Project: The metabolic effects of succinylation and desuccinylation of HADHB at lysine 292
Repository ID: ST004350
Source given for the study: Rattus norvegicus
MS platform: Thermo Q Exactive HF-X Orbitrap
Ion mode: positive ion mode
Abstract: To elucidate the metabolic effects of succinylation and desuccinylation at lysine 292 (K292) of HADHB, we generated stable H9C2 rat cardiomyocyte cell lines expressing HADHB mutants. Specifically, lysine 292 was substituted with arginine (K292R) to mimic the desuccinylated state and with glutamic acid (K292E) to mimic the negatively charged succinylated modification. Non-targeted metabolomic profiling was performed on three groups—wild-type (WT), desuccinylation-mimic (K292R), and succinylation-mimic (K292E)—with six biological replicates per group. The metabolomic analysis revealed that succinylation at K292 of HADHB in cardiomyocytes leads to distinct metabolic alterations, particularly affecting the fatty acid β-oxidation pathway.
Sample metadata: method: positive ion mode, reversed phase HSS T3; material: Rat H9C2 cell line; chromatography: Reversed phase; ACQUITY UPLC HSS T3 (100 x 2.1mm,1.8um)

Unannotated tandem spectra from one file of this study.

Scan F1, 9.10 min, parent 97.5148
top, above 70% of base peak: 56.9657 77.9995
high, 30-70%: 87.0046
mid, 10-30%: 69.0451

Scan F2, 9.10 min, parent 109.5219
top, above 70% of base peak: 77.9994
high, 30-70%: 87.0045
low, below 10%: 68.9938 72.9374 77.0018 86.0068

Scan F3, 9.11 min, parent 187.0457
top, above 70% of base peak: 146.0196 164.0299
high, 30-70%: 163.0193
mid, 10-30%: 121.0078 145.9897 181.0281
low, below 10%: 72.9377 104.9935 113.9646 123.0041 139.0177 141.0132 144.0101 145.0076 147.9694 159.0704 164.9853 187.0442

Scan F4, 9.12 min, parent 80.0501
top, above 70% of base peak: 80.0497
low, below 10%: 53.0393

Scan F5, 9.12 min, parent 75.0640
top, above 70% of base peak: 74.0604
low, below 10%: 74.0965 75.0638

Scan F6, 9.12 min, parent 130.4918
top, above 70% of base peak: 84.0453
mid, 10-30%: 68.9528 88.0046
low, below 10%: 56.0500 57.0705 74.0968 78.9993 84.0809 85.0483 88.0764 97.0096 97.9717 106.9764 113.1153 113.9633 115.9641

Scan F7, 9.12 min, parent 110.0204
top, above 70% of base peak: 77.9994
high, 30-70%: 87.0046
low, below 10%: 68.9940 72.9372 77.0017 78.9999 86.0070 88.0044 90.9479

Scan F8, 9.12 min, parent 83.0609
top, above 70% of base peak: 56.0500 83.0609
high, 30-70%: 55.0548
mid, 10-30%: 59.0326

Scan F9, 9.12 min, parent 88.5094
top, above 70% of base peak: 72.0453
low, below 10%: 55.0548 70.0657 72.0814 72.9377 74.9978 77.9996 86.0070 87.0045

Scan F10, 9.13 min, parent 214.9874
top, above 70% of base peak: 131.9738 132.9591 173.9850
high, 30-70%: 131.9298 149.9402 150.9684 155.9740 191.9726
mid, 10-30%: 90.9039 129.9944 132.9690 133.9267 149.9619 149.9852 151.9385 174.9790 191.9955 192.9902

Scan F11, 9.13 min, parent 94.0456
top, above 70% of base peak: 71.0294
high, 30-70%: 62.0246
low, below 10%: 53.0191 53.0394 57.0580 63.0234 67.0550 71.0738 72.0281 72.0813 77.0396 80.0351 82.0142 91.0550

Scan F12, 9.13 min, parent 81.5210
top, above 70% of base peak: 79.0550
mid, 10-30%: 53.0394 56.9655
low, below 10%: 50.9280 54.0343 54.0424 55.0552 65.0390 66.0472 67.0425 71.0300 78.9148

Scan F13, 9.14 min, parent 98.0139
top, above 70% of base peak: 77.9995 87.0047
high, 30-70%: 56.9656
mid, 10-30%: 73.0804

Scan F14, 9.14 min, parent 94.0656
top, above 70% of base peak: 94.0657
high, 30-70%: 62.0246 71.0300
low, below 10%: 53.0190 57.0580 63.0234 67.0548 71.0736 72.0286 80.0349 82.0142 83.0387

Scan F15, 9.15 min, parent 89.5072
top, above 70% of base peak: 72.0452
mid, 10-30%: 72.0813 77.9994
low, below 10%: 70.0657 72.9377 73.0482 87.0048

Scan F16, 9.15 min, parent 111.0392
top, above 70% of base peak: 77.9995
high, 30-70%: 87.0047 88.0046
mid, 10-30%: 78.9992
low, below 10%: 68.9939 72.9375 79.9975 89.0021 90.0088 90.9482 97.0098 108.9586

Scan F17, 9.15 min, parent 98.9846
top, above 70% of base peak: 98.9851
low, below 10%: 56.9656 72.9377 77.9994 78.0039 87.0048

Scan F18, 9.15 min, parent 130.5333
top, above 70% of base peak: 84.0453
mid, 10-30%: 68.9528 88.0046
low, below 10%: 56.0500 57.0705 77.9987 78.9998 84.0814 85.0483 88.9660 97.0107 97.9717 99.0041 103.0551 106.9764 113.9646 115.9640 118.9844

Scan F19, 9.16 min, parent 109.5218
top, above 70% of base peak: 77.9994
high, 30-70%: 87.0046
low, below 10%: 68.9939 72.9375 77.0019 86.0070

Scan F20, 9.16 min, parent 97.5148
top, above 70% of base peak: 56.9655 77.9992 87.0045
mid, 10-30%: 69.9871 69.9984

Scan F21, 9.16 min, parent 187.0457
top, above 70% of base peak: 163.0173 164.0305
high, 30-70%: 146.0198 181.0283
mid, 10-30%: 121.0079 145.0079 145.9899
low, below 10%: 72.9376 102.9977 104.9933 113.9633 123.0027 139.0178 141.0132 147.9695 159.0707 182.0311 187.0442

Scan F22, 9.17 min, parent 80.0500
top, above 70% of base peak: 80.0497
low, below 10%: 53.0393

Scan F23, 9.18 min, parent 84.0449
top, above 70% of base peak: 84.0445
mid, 10-30%: 56.0499
low, below 10%: 55.0548 77.0418

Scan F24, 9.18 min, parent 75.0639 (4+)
top, above 70% of base peak: 74.0606
low, below 10%: 74.0966 75.0640

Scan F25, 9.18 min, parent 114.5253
top, above 70% of base peak: 72.9378
mid, 10-30%: 90.9480
low, below 10%: 69.0704 73.9383 79.0550 81.9959 86.0714 91.0011 96.0810

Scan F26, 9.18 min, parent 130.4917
top, above 70% of base peak: 84.0453
mid, 10-30%: 68.9528 88.0046
low, below 10%: 56.0500 57.0705 67.9521 74.0968 78.9997 84.0814 85.0482 97.0096 97.9717 103.0551 106.9765 115.9640 118.9844

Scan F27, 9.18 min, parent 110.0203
top, above 70% of base peak: 77.9994 87.0046
low, below 10%: 68.9937 72.9374 77.0019 78.9991 86.0070 88.0045 90.9479

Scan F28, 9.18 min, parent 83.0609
top, above 70% of base peak: 56.0503 83.0605
high, 30-70%: 55.0548

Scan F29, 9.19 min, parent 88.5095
top, above 70% of base peak: 72.0452
low, below 10%: 55.0548 60.0815 70.0657 72.0814 72.9377 77.9995 87.0046

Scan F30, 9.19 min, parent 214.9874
top, above 70% of base peak: 132.9594 173.9846
high, 30-70%: 131.9738 150.9684 155.9740 191.9727
mid, 10-30%: 131.9299 132.9690 133.9267 149.9402 149.9619 149.9850 174.9789 191.9955
low, below 10%: 90.9478 129.9944 151.9385 192.9902

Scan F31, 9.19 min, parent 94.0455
top, above 70% of base peak: 71.0294
high, 30-70%: 62.0246
low, below 10%: 53.0394 57.0580 63.0235 67.0549 71.0737 72.0282 80.0351 82.0142 91.0550

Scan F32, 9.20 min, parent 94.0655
top, above 70% of base peak: 94.0659
high, 30-70%: 71.0295
mid, 10-30%: 62.0242
low, below 10%: 53.0190 53.0394 55.0548 57.0580 63.0229 67.0549 71.0737 72.0282 77.0389 80.0351 82.0143 83.0379

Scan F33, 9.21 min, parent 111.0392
top, above 70% of base peak: 77.9994
high, 30-70%: 87.0046 88.0046
mid, 10-30%: 78.9991
low, below 10%: 68.9939 69.9946 70.9427 72.9376 79.9974 89.0019 90.0083 90.9479 97.0097 98.9618 108.9586

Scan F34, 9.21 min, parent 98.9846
top, above 70% of base peak: 98.9841
mid, 10-30%: 77.9994 87.0046
low, below 10%: 56.9656 72.9377 81.0704 88.0046

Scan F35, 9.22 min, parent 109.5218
top, above 70% of base peak: 77.9995
high, 30-70%: 87.0046
low, below 10%: 68.9938 72.9374 77.0019 86.0070

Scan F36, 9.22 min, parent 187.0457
top, above 70% of base peak: 163.0172
high, 30-70%: 146.0197 164.0308 181.0282
mid, 10-30%: 121.0077 145.9897
low, below 10%: 72.9375 102.9976 104.9932 123.0040 139.0177 141.0132 144.0101 145.0077 147.9693 159.0704 164.9832 182.0313

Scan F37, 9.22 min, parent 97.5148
top, above 70% of base peak: 56.9652 77.9996 87.0047
mid, 10-30%: 72.9377 79.0542 86.0070

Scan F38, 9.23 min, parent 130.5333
top, above 70% of base peak: 84.0453
mid, 10-30%: 68.9528
low, below 10%: 56.0500 57.0705 74.0968 78.9992 84.0815 85.0483 88.0046 88.0764 88.9660 91.0551 97.0096 97.9717 103.0551 106.9764 115.9639 118.9844

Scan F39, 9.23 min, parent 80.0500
top, above 70% of base peak: 80.0497
low, below 10%: 53.0393

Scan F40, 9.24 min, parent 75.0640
top, above 70% of base peak: 74.0604
low, below 10%: 74.0966 75.0639

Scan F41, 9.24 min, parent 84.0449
top, above 70% of base peak: 84.0453
mid, 10-30%: 56.0499
low, below 10%: 55.0548 68.0243

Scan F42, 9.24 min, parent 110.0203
top, above 70% of base peak: 77.9995 87.0047
low, below 10%: 68.9940 72.9377 77.0019 78.9989 86.0072 88.0047 96.0102

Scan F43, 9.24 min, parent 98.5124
top, above 70% of base peak: 77.9995 87.0045
high, 30-70%: 56.9656
mid, 10-30%: 72.9377
low, below 10%: 71.0500 81.0704 88.0046

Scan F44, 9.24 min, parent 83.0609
top, above 70% of base peak: 56.0499 83.0606
high, 30-70%: 55.0548
mid, 10-30%: 80.9460

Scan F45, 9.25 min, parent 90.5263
top, above 70% of base peak: 72.0814
high, 30-70%: 77.9995
mid, 10-30%: 72.0452 72.9376 73.0482 87.0046
low, below 10%: 55.9353 56.9655 57.0580 65.0390 68.9940 70.0135 70.0657 73.0844 74.0489 78.9992 88.0046

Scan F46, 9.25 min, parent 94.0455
top, above 70% of base peak: 71.0294
high, 30-70%: 62.0246
low, below 10%: 53.0190 53.0394 63.0235 67.0549 71.0740 72.0281 77.0389 80.0352 82.0142 91.0550

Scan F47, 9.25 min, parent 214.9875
top, above 70% of base peak: 132.9579
high, 30-70%: 131.9740 150.9687 173.9850 191.9698
mid, 10-30%: 131.9301 132.9690 149.9402 149.9600 155.9744 174.9792 191.9955
low, below 10%: 90.9479 129.9947 133.9270 149.9832 151.9388 192.9906

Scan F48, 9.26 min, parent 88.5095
top, above 70% of base peak: 72.0452
low, below 10%: 70.0657 72.9377 77.9994 86.0062 87.0047

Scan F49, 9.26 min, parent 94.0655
top, above 70% of base peak: 94.0659
high, 30-70%: 71.0294
mid, 10-30%: 62.0247
low, below 10%: 53.0191 53.0390 63.0229 67.0550 71.0738 72.0281 77.0389 80.0352 82.0143 91.0541

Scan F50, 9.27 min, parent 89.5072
top, above 70% of base peak: 72.0452
mid, 10-30%: 72.0813 77.9994 87.0046
low, below 10%: 70.0657 72.9375 73.0482 74.9985

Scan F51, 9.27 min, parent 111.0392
top, above 70% of base peak: 77.9994
high, 30-70%: 87.0045 88.0045
mid, 10-30%: 78.9991
low, below 10%: 55.9353 68.9937 70.9427 70.9587 72.9375 79.9973 89.0028 90.9479 97.0097 98.9618

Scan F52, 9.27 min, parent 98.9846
top, above 70% of base peak: 98.9841
mid, 10-30%: 77.9994 87.0047
low, below 10%: 56.9656 72.9377 80.9741 81.0704 88.0046 95.0729 96.0102

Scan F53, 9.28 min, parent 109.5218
top, above 70% of base peak: 77.9994
high, 30-70%: 87.0046
low, below 10%: 68.9940 72.9374 77.0019 86.0070 96.0098

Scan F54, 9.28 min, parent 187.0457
top, above 70% of base peak: 163.0170
high, 30-70%: 146.0197 164.0312 181.0281
mid, 10-30%: 121.0077 145.0076 145.9896
low, below 10%: 72.9376 102.9977 104.9933 123.0039 139.0177 141.0131 144.0103 147.9691 159.0704 164.9857 182.0310

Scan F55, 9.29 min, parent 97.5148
top, above 70% of base peak: 77.9993
high, 30-70%: 56.9655 87.0045
mid, 10-30%: 72.9377
low, below 10%: 53.0552 55.0184 77.0019 86.0070

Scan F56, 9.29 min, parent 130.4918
top, above 70% of base peak: 84.0453
mid, 10-30%: 68.9528
low, below 10%: 56.0499 57.0705 67.9521 74.0968 78.9991 84.0816 85.0483 88.0046 91.0551 97.9717 103.0551 106.9762 113.9633 115.9640 118.9839

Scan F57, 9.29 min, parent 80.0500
top, above 70% of base peak: 80.0497
low, below 10%: 53.0394

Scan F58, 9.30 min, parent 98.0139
top, above 70% of base peak: 77.9995 87.0047
high, 30-70%: 56.9656
low, below 10%: 63.9400 68.9940 72.9377 77.0019 80.9741 81.0704 84.9954

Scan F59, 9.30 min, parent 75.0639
top, above 70% of base peak: 74.0604
low, below 10%: 74.0966 75.0638

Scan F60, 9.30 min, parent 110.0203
top, above 70% of base peak: 77.9994 87.0045
low, below 10%: 68.9940 72.9375 77.0019 78.9998 86.0068 88.0045

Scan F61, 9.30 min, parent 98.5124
top, above 70% of base peak: 77.9995
high, 30-70%: 87.0046
mid, 10-30%: 56.9656
low, below 10%: 69.9073 71.0500 72.9377 77.0019 80.9741 81.0704 88.0046 90.9479

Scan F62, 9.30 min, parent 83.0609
top, above 70% of base peak: 56.0502 83.0608
high, 30-70%: 55.0550
mid, 10-30%: 71.0294

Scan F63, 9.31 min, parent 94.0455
top, above 70% of base peak: 71.0295
high, 30-70%: 62.0247
low, below 10%: 53.0191 53.0390 63.0230 67.0549 71.0737 72.0281 77.0389 80.0353 82.0143 91.0543

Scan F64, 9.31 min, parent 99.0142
top, above 70% of base peak: 77.9995
high, 30-70%: 87.0047
mid, 10-30%: 72.9377 88.0046
low, below 10%: 56.9656 71.0500 78.9992 80.9741 81.0704 83.0127 90.9479

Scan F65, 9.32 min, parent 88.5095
top, above 70% of base peak: 72.0453
low, below 10%: 55.0548 70.0658 72.9377 77.0019 77.9995 86.0070 87.0046

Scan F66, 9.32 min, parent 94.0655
top, above 70% of base peak: 94.0658
high, 30-70%: 71.0294
mid, 10-30%: 62.0246
low, below 10%: 53.0393 55.0547 63.0235 67.0549 71.0738 72.0281 77.0389 80.0350 82.0142 91.0550

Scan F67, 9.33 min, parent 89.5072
top, above 70% of base peak: 72.0452
mid, 10-30%: 72.0814 77.9995 87.0046
low, below 10%: 56.9656 72.9376 73.0481

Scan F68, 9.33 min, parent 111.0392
top, above 70% of base peak: 77.9994 87.0046
high, 30-70%: 88.0046
mid, 10-30%: 78.9992 89.0020
low, below 10%: 68.9939 69.0704 70.9421 70.9587 72.9375 79.9973 90.9480 97.0096 98.9618

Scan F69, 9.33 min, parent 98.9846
top, above 70% of base peak: 98.9841
mid, 10-30%: 77.9995 87.0046
low, below 10%: 56.9656 58.0294 67.9058 71.0500 72.9377 78.9992 80.9741 81.0704 88.0047 90.9479

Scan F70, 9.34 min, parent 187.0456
top, above 70% of base peak: 163.0173
high, 30-70%: 164.0317 181.0283
mid, 10-30%: 121.0079 146.0199
low, below 10%: 102.9977 104.9923 119.0290 123.0027 139.0179 141.0132 144.0104 145.0078 145.9897 147.9690 159.0707 164.9834 182.0313

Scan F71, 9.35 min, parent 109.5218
top, above 70% of base peak: 77.9995
high, 30-70%: 87.0046
low, below 10%: 68.9940 72.9376 77.0019 86.0071

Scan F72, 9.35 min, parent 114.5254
top, above 70% of base peak: 72.9377
mid, 10-30%: 90.9479
low, below 10%: 69.0703 73.9381 79.0549 86.0721 91.0009 96.0809 97.0648

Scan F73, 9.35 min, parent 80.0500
top, above 70% of base peak: 80.0497
low, below 10%: 53.0394

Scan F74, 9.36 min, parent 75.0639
top, above 70% of base peak: 74.0604
low, below 10%: 74.0965 75.0638
